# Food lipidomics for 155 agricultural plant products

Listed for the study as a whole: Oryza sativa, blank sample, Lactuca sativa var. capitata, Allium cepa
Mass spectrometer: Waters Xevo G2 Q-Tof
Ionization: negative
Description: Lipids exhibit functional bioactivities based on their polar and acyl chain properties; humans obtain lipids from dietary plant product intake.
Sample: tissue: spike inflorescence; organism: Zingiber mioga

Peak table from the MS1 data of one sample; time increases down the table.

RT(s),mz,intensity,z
382,1018.7569,3.0e2,-
382,756.6684,5.9e2,1
382,716.6320,5.2e2,-
382,1399.9262,4.0e2,-
382,1199.8576,4.0e2,-
382,1173.8391,3.7e2,-
382,670.4588,3.4e2,-
382,813.6624,4.7e2,-
382,717.6319,4.2e2,-
382,700.5017,3.6e2,-
383,1125.7992,8.5e2,-
383,1041.7267,4.5e2,-
384,559.5126,4.9e2,-
384,957.7185,4.3e2,-
384,1164.7779,3.5e2,-
384,638.5119,6.6e2,-
384,1091.7269,5.1e2,-
384,812.6558,4.7e2,-
384,746.6441,3.0e2,-
385,317.2118,1.1e3,-
385,852.6447,9.9e2,-
385,1073.7468,7.0e2,-
385,696.4678,5.6e2,-
385,1156.8148,4.8e2,-
385,698.4858,4.8e2,-
385,1107.6996,4.3e2,-
385,1105.6836,8.4e2,-
385,1149.6389,3.7e2,-
385,1165.7433,3.4e2,1
386,1002.7725,6.8e2,-
386,692.6494,4.9e2,-
386,728.6292,7.4e2,1
386,320.7151,5.8e2,-
387,755.6503,1.1e3,1
387,585.5225,9.3e2,-
387,826.6554,8.4e2,-
387,1003.7880,5.7e2,-
387,603.5310,3.3e2,-
387,800.5517,3.2e2,-
387,655.5640,4.3e2,1
389,1320.8731,7.5e2,-
389,1321.8933,7.5e2,1
389,1095.7812,6.3e2,-
389,1091.7387,5.4e2,-
389,1039.7627,4.1e2,-
389,972.6938,4.0e2,-
389,873.6591,3.1e2,-
389,1092.7930,2.9e2,-
389,1003.7678,6.0e2,-
389,1259.8608,4.4e2,1
389,1099.7822,4.1e2,1
390,643.5617,5.1e2,-
390,1209.9064,3.3e2,-
390,1444.9444,1.1e3,1
390,1171.8233,8.7e2,-
390,643.5738,6.8e2,-
390,1131.7420,4.0e2,-
391,890.6702,4.5e2,-
391,1130.7548,4.1e2,-
391,1131.6922,3.5e2,-
392,669.4546,5.9e2,-
392,485.2818,4.4e2,-
392,1154.8194,9.2e2,-
392,144.8791,8.4e2,-
392,1029.7879,9.6e2,-
392,1028.7847,9.1e2,-
392,697.4728,7.0e2,-
392,1258.8624,5.8e2,-
392,828.6541,5.0e2,-
392,1124.8177,5.6e2,-
392,197.8075,5.5e2,-
392,696.4653,5.0e2,-
392,673.4801,4.9e2,-
392,1208.8900,4.7e2,-
392,1200.8353,4.5e2,-
392,1038.7721,3.9e2,-
392,670.4490,2.6e2,-
393,870.6576,8.3e2,-
393,130.0382,4.6e2,-
393,1172.8320,6.8e2,-
393,914.6906,6.1e2,1
393,615.5386,4.0e2,-
393,142.8821,3.9e2,-
393,1156.8187,3.8e2,-
393,1296.9170,2.7e2,-
393,871.6715,9.4e2,-
393,826.6689,8.8e2,1
393,1080.8045,4.8e2,-
393,1190.8961,4.6e2,-
393,1321.8803,2.7e2,-
394,1126.8045,6.7e2,-
394,1445.9471,5.8e2,-
394,881.6816,4.7e2,-
394,485.2807,3.6e2,-
394,1150.8033,9.8e2,-
394,697.4801,9.4e2,1
394,673.4728,7.4e2,-
394,1179.8534,1.0e3,1
394,826.6803,6.7e2,-
394,991.7796,5.7e2,1
394,908.6933,5.6e2,-
394,1029.7745,5.4e2,-
394,1138.7893,6.9e2,1
395,693.4527,5.1e2,-
395,825.6662,4.7e2,-
395,802.5593,3.0e2,-
395,1240.8496,6.2e2,-
395,1187.8367,4.5e2,-
395,1034.7930,3.7e2,-
395,1198.8524,5.3e2,-
395,763.6072,4.1e2,-
395,322.7126,3.6e2,-
395,669.4459,7.7e2,-
395,824.6551,7.6e2,-
395,1242.8503,3.5e2,-
395,814.6139,3.1e2,-
395,1140.8055,3.0e2,-
396,1124.8141,7.7e2,-
396,465.4724,6.5e2,-
396,731.6555,4.2e2,-
396,142.8811,3.5e2,-
396,757.6703,1.0e3,-
396,655.5651,1.0e3,1
396,1171.8149,9.7e2,-
396,696.4561,4.1e2,-
396,1033.7948,4.0e2,-
396,872.6780,3.1e2,-
396,1076.7540,2.8e2,-
396,1058.7807,8.2e2,-
396,1180.8507,8.0e2,-
396,871.6615,7.4e2,-
396,195.8131,6.9e2,-
396,1303.8655,4.7e2,-
396,1205.8781,7.7e2,-
396,1186.8423,3.9e2,-
397,854.6489,1.0e3,-
397,730.6497,8.7e2,-
397,673.4818,8.2e2,-
397,889.6841,2.9e2,-
397,1184.8528,5.1e2,-
397,320.7155,4.5e2,-
397,845.7159,3.4e2,-
397,1059.7663,8.6e2,-
397,1124.7970,5.7e2,-
397,1127.8138,3.1e2,-
397,879.6831,2.6e2,-
397,1139.8171,7.9e2,-
397,669.4544,7.2e2,-
397,1060.7858,6.9e2,-
397,197.8077,6.4e2,-
397,670.4496,4.0e2,-
398,757.6591,1.0e3,-
398,1019.7765,6.7e2,1
398,1210.8798,5.4e2,-
398,860.6524,4.8e2,-
398,981.7577,4.0e2,-
398,992.7721,3.1e2,-
398,914.6871,2.8e2,-
398,199.8019,5.2e2,-
398,1132.8108,3.2e2,-
398,758.6688,9.3e2,-
398,937.7270,3.9e2,-
398,199.8071,2.8e2,-
398,1006.7794,4.3e2,-
398,1106.8176,2.7e2,-
399,1138.7975,6.9e2,-
399,696.4673,6.0e2,-
399,144.8810,5.4e2,-
399,824.6507,5.0e2,1
399,195.8098,4.6e2,-
399,871.6651,3.9e2,-
399,1053.7615,2.9e2,-
399,1004.7854,1.1e3,-
399,814.6094,5.4e2,-
399,1197.8289,5.2e2,-
399,101.9350,4.5e2,-
399,1156.8306,3.1e2,-
399,699.4967,7.5e2,-
399,1166.8254,6.2e2,1
399,1085.7857,4.5e2,-
399,1237.8795,4.2e2,-
399,197.8092,3.9e2,-
399,1179.8369,3.6e2,-
399,1419.9426,3.3e2,-
399,1213.8844,7.2e2,-
399,889.6968,6.2e2,-
399,1212.8726,5.9e2,-
399,1171.8302,5.6e2,-
399,936.7334,5.1e2,-
399,322.7153,4.6e2,-
399,1089.7900,3.8e2,-
399,812.6447,3.7e2,-
400,1443.9581,6.9e2,-
400,669.4444,5.0e2,-
400,1107.8220,4.2e2,-
400,734.4639,3.5e2,-
400,618.5560,3.3e2,-
400,1211.8756,3.0e2,-
400,1192.8538,2.6e2,-
400,697.4795,1.0e3,-
400,659.5946,7.3e2,-
400,1059.7848,6.3e2,-
400,877.6738,6.0e2,-
400,542.5293,5.9e2,-
400,1155.8297,5.1e2,-
400,1105.7441,4.6e2,-
400,693.4533,3.9e2,-
400,106.0421,3.7e2,-
400,1198.8762,3.3e2,-
400,815.6019,3.0e2,-
400,1221.9102,7.2e2,-
400,1211.8956,6.8e2,-
400,1006.8022,6.6e2,-
400,1139.8081,5.0e2,-
400,752.6669,4.3e2,-
400,299.2022,7.3e2,-
400,903.6803,4.3e2,-
400,1420.9268,3.1e2,-
400,1443.0060,3.0e2,-
401,913.7074,4.5e2,-
401,1220.9327,4.1e2,-
401,857.6938,3.4e2,-
402,1070.7708,7.4e2,-
402,1210.8658,4.6e2,-
402,1067.7738,2.9e2,-
403,791.5459,4.6e2,-
403,317.2107,4.0e2,-
403,792.5529,4.0e2,-
403,1140.8207,3.7e2,-
403,1452.0281,3.2e2,-
404,1005.7954,8.6e2,-
404,818.5779,7.3e2,-
404,693.5551,3.0e2,-
405,720.5772,9.8e2,-
405,1094.8108,2.6e2,-
405,669.4559,5.1e2,-
405,812.6453,4.5e2,-
405,136.0543,3.6e2,-
405,1442.0302,3.4e2,1
405,1006.7664,3.3e2,-
405,1030.7952,2.7e2,-
405,734.4546,2.7e2,-
406,812.6623,6.6e2,-
406,698.4888,3.5e2,-
407,1005.7779,1.0e3,-
407,1127.8520,9.0e2,-
407,770.6004,5.4e2,-
407,197.8053,4.7e2,-
407,1192.8685,4.4e2,-
407,660.5846,4.4e2,-
408,1096.7906,5.8e2,-
408,1174.8001,4.1e2,-
408,1126.8525,9.0e2,-
408,320.7160,5.0e2,-
408,1468.9240,4.6e2,-
408,1140.8233,3.4e2,-
408,683.6013,8.8e2,1
408,916.6964,4.6e2,-
409,814.6064,5.6e2,-
409,693.4503,4.6e2,-
409,1151.7971,4.3e2,-
409,1168.8352,3.0e2,-
409,1128.8479,3.2e2,-
409,1036.7924,9.6e2,1
409,1092.7727,5.9e2,-
409,195.8098,4.7e2,-
409,942.7183,3.3e2,-
409,734.4660,3.2e2,-
410,1059.8072,1.1e3,1
410,1005.7869,6.1e2,-
410,1080.7878,5.3e2,1
410,1199.8644,3.7e2,-
410,1134.7193,4.0e2,-
410,1467.9966,2.9e2,-
410,674.4869,2.8e2,-
411,1140.8283,9.7e2,-
411,142.8820,4.2e2,-
411,802.5746,3.8e2,-
412,696.4713,7.9e2,-
412,1126.8491,7.6e2,-
412,1200.8718,6.5e2,-
412,726.6191,3.8e2,-
413,551.5464,7.5e2,-
413,693.4510,3.8e2,-
413,1106.8167,3.6e2,-
413,1150.8243,2.8e2,-
413,197.8060,8.9e2,-
413,588.5433,7.7e2,-
413,1224.8850,6.2e2,-
413,698.4913,3.6e2,-
413,1348.8890,2.6e2,-
413,1078.7818,3.5e2,-
413,933.7196,3.5e2,-
413,485.2922,3.4e2,-
414,673.4784,6.5e2,-
414,1349.9057,3.7e2,-
414,1052.7546,3.3e2,-
414,917.7241,4.4e2,-
414,100.9262,4.2e2,-
415,505.4949,7.8e2,-
415,827.6716,5.4e2,-
415,1226.8967,5.2e2,1
415,1141.8576,3.4e2,-
415,101.9340,2.8e2,-
415,1449.9850,6.8e2,-
415,106.0417,5.0e2,-
415,1252.9130,4.1e2,-
415,1422.9466,4.0e2,-
415,826.5676,2.9e2,-
415,144.8812,6.3e2,-
415,577.5557,9.0e2,-
415,916.7024,8.8e2,-
415,615.5674,8.0e2,-
415,123.0536,4.7e2,-
415,1224.8977,4.4e2,-
415,1196.8659,2.7e2,-
415,1167.8704,2.7e2,-
416,1235.9393,6.7e2,-
416,1194.8538,3.7e2,-
416,1155.8326,3.4e2,-
416,696.4734,7.1e2,-
416,909.7042,6.9e2,-
416,1158.8337,3.4e2,-
416,159.9777,3.1e2,-
416,1234.9209,9.9e2,-
416,176.8456,9.8e2,-
416,908.7022,6.6e2,-
416,881.6841,5.1e2,-
416,907.7135,5.0e2,-
416,1061.7886,9.4e2,-
416,1088.8295,5.9e2,-
416,647.5887,3.2e2,-
416,727.6260,2.9e2,-
417,1198.8631,1.0e3,-
417,1087.8155,4.5e2,-
417,805.5685,4.3e2,-
417,1470.9756,3.8e2,-
417,505.5068,3.3e2,-
417,870.6995,4.6e2,-
417,142.8825,4.9e2,-
417,1286.9021,4.3e2,-
417,694.4592,3.8e2,-
417,1094.8092,3.6e2,-
417,1445.9554,6.1e2,-
417,1251.9221,4.1e2,-
417,1073.7613,3.6e2,-
418,646.5811,1.1e3,-
418,1422.9696,6.1e2,-
418,134.0382,5.1e2,-
418,1088.8028,3.8e2,-
418,1212.8726,3.5e2,-
418,320.7202,3.0e2,-
418,1217.8830,2.9e2,-
418,614.5530,9.5e2,-
418,180.8378,7.4e2,-
418,1170.8354,4.4e2,-
418,881.6645,4.3e2,-
418,1421.9465,6.9e2,-
418,1106.8084,6.1e2,-
418,1169.8508,4.9e2,-
418,671.5942,7.3e2,-
418,1469.9487,4.6e2,-
419,672.5918,6.7e2,-
419,696.4651,5.2e2,-
419,1195.8711,2.8e2,-
419,693.4455,4.7e2,-
419,317.2108,4.1e2,-
419,1196.8218,3.0e2,-
419,1154.8300,4.8e2,-
419,322.7123,4.7e2,-
419,1172.8464,3.5e2,-
419,121.0378,3.2e2,-
419,1152.8152,9.5e2,-
419,1168.8522,7.2e2,-
419,1212.8896,3.7e2,-
420,639.5675,7.4e2,-
420,1451.9800,3.6e2,-
420,1088.7866,2.7e2,1
420,693.4536,3.8e2,-
420,1134.8355,3.6e2,-
420,142.8836,8.3e2,-
420,1094.8239,7.2e2,1
420,1213.8839,3.5e2,-
420,485.2796,3.4e2,-
420,1141.8600,9.4e2,-
420,697.4778,8.0e2,-
420,669.4610,6.8e2,-
420,1107.8092,5.2e2,-
420,144.8794,4.4e2,-
420,1216.9324,4.0e2,-
420,852.6874,3.6e2,-
421,845.6934,3.0e2,-
421,1152.8282,1.0e3,-
421,1140.8590,5.2e2,-
421,1087.8055,5.0e2,1
421,1113.8500,3.5e2,-
421,1170.8175,3.2e2,-
421,672.4679,8.9e2,-
421,199.8034,5.2e2,-
421,942.7196,3.9e2,-
